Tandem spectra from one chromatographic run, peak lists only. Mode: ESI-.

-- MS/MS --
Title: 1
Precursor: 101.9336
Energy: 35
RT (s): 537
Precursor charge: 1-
50.9266, 98
54.9782, 100
94.8987, 98

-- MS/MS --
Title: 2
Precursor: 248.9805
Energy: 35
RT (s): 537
52.0673, 4
59.0406, 3
68.9954, 43
79.9572, 5
84.9903, 8
112.9853, 100
171.8497, 4
236.9090, 4

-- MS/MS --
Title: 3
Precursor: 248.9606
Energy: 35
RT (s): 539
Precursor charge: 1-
68.9955, 48
77.0568, 4
79.9570, 10
96.9597, 5
112.9853, 100
245.0396, 5

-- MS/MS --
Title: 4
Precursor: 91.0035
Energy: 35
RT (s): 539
50.8603, 80
52.7681, 81
55.4037, 79
58.1934, 80
69.9588, 100
82.4308, 83
84.9470, 98

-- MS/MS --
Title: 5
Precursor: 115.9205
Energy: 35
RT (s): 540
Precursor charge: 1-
54.0798, 2
59.0244, 3
61.0312, 3
72.0452, 3
97.9311, 3
99.9255, 100
100.0009, 2
115.9204, 79

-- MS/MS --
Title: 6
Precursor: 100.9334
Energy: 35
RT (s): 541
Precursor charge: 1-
76.9426, 22
83.9306, 43
100.9333, 100

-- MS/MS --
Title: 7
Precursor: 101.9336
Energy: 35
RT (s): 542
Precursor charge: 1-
55.9806, 100
67.8793, 80
101.9331, 84

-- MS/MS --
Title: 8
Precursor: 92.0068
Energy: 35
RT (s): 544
59.2942, 71
62.2511, 76
63.2772, 75
64.5928, 100
65.2531, 85
72.3791, 78
75.6505, 85
77.2463, 82

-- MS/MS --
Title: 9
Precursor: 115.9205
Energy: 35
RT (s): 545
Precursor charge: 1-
50.1237, 3
53.9643, 3
69.5573, 3
75.8573, 3
91.4935, 3
99.9255, 100
104.2183, 3
104.4457, 3
115.9204, 73

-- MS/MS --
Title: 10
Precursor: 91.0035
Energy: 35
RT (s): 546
54.3166, 77
57.4992, 76
61.7490, 79
61.7853, 82
69.8980, 89
74.4341, 94
77.2653, 100
80.5689, 86
87.5728, 90

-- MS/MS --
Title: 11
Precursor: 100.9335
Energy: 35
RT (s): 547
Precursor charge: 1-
60.9119, 28
83.9305, 39
84.0714, 29
100.9333, 100

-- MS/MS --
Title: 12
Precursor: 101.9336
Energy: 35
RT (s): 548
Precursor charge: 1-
51.0341, 92
54.0440, 87
58.3706, 84
65.1725, 100
65.4962, 89
80.5660, 79
80.9509, 85

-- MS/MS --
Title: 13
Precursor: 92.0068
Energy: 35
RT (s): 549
50.3623, 82
55.1667, 83
65.6175, 84
88.0422, 100

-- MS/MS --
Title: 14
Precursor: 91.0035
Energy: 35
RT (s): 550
54.4943, 84
55.2663, 79
56.1598, 87
59.6790, 92
63.2840, 100
65.6466, 91
67.1561, 100
70.2283, 80
80.8512, 98

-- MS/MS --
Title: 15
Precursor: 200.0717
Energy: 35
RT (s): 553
75.1010, 50
93.0986, 55
158.0609, 100
188.1108, 47

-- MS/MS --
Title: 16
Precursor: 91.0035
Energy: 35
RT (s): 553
58.5467, 92
67.1555, 100
75.1297, 85
85.3090, 92

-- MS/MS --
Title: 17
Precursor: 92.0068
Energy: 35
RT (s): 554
58.2364, 86
61.3044, 86
61.4512, 88
68.4617, 80
69.0633, 83
73.7322, 76
80.5963, 74
87.4838, 100

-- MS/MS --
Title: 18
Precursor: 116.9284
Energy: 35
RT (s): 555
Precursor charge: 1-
73.0292, 21
75.0083, 4
99.9255, 100
100.9257, 5
116.9282, 83

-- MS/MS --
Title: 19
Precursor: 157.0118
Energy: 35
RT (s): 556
54.4611, 3
55.8799, 4
56.5243, 4
67.5336, 3
68.3431, 4
72.5662, 4
73.6629, 4
73.6653, 4
89.0241, 100
107.7028, 4
109.0453, 4
109.7228, 4
150.7262, 4

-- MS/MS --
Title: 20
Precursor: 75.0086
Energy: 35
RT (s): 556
58.1828, 17
75.0084, 100

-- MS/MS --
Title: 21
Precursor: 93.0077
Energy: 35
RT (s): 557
52.2886, 99
52.4558, 90
58.7428, 92
62.4460, 95
75.2762, 100
77.3313, 73
81.9772, 75
83.9317, 84

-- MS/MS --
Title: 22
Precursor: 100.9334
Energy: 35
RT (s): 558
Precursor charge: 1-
52.4660, 90
56.6125, 93
69.2789, 84
69.9587, 90
90.5529, 89
90.7306, 100
95.1521, 95

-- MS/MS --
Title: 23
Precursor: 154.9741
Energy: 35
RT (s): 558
55.8911, 7
66.9942, 100
76.9697, 6
110.9840, 84
154.9740, 7

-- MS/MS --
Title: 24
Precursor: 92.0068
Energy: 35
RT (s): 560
53.4885, 90
53.6416, 99
53.6850, 95
54.1836, 100
54.2599, 94
63.9737, 85
65.9834, 93
82.9111, 90

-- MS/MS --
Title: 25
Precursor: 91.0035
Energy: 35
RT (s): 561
53.5825, 80
56.1290, 92
56.6510, 77
57.3361, 82
69.4743, 88
80.8773, 100
81.8122, 87

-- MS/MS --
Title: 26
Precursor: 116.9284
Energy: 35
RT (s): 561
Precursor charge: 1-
59.0136, 4
71.0500, 4
73.0292, 10
89.0240, 4
91.9105, 3
99.9255, 100
100.9256, 4
111.1525, 3
116.9282, 67

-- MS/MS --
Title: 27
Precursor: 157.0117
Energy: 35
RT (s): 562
56.0788, 4
57.7549, 4
66.5756, 3
74.1096, 4
83.7440, 4
89.0241, 100
101.8934, 5
108.4214, 3
116.2849, 3
133.6058, 3

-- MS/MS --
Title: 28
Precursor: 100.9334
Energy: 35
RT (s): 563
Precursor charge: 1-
52.2764, 40
52.8379, 52
54.3282, 36
60.8044, 47
65.1505, 38
65.6941, 37
69.8644, 42
72.7243, 38
74.8058, 44
83.9307, 44
100.9334, 100

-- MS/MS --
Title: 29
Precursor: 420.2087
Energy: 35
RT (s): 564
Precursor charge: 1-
55.9116, 6
91.0841, 6
94.1181, 7
124.8337, 6
128.8678, 6
149.9614, 9
149.9691, 8
149.9771, 13
149.9848, 15
149.9928, 13
150.0005, 12
150.0084, 9
189.1281, 9
229.0834, 13
230.0883, 12
270.8339, 6
272.2099, 28
284.2669, 15
301.7620, 7
316.1992, 17
334.2106, 11
338.1825, 14
355.1884, 8
356.1922, 37
374.2444, 100
378.4159, 7

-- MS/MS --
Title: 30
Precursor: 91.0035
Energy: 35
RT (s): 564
53.7316, 84
58.5911, 83
59.0645, 87
61.1270, 100
66.7471, 84
87.3547, 89

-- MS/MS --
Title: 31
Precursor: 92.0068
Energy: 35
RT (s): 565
53.0587, 100
59.4673, 76
59.8966, 78
63.1015, 68
68.3290, 73
77.1606, 93
82.9495, 70

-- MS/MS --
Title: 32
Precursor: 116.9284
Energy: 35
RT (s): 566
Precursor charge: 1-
59.0135, 2
71.0499, 3
73.0292, 7
99.9255, 100
100.9256, 6
116.9282, 73

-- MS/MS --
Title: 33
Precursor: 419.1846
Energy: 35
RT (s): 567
283.2641, 2
374.2445, 100

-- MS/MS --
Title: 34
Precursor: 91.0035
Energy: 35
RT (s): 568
50.9226, 87
52.9600, 81
62.7961, 100
69.3630, 98

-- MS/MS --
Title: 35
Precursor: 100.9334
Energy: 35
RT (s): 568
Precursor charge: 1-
57.0344, 19
69.0456, 18
83.9306, 57
100.9333, 100

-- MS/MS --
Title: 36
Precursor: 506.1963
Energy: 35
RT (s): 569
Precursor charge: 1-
100.9333, 100
101.9333, 1
115.9203, 2
130.9438, 49

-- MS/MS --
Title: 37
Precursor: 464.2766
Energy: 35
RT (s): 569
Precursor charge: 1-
78.9587, 13
89.0241, 100
135.0449, 3
140.0115, 4
403.2614, 2

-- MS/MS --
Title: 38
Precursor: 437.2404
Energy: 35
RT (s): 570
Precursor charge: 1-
61.9881, 100
78.9589, 2
152.9954, 1

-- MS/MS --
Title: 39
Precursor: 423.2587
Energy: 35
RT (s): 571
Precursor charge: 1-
75.1025, 3
78.9587, 4
166.8699, 3
186.1006, 3
199.8551, 2
255.2324, 7
293.7190, 3
374.2448, 5
375.2484, 32
376.2509, 45
377.2534, 100

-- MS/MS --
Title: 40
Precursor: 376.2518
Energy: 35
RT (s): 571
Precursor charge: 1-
51.9710, 2
54.9225, 3
142.0256, 3
232.1089, 3
369.0805, 3
376.2505, 100

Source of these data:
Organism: Homo sapiens
Acquired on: Thermo Fusion Tribrid Orbitrap
Clinical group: non-IBD control
Material: colon biopsy
Treatment: none (non-IBD control)
Run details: factor: Control; chromatography: Reversed phase; ACQUITY UPLC CSH C18 (100 x 1 mm, 1.7 um)
Dataset: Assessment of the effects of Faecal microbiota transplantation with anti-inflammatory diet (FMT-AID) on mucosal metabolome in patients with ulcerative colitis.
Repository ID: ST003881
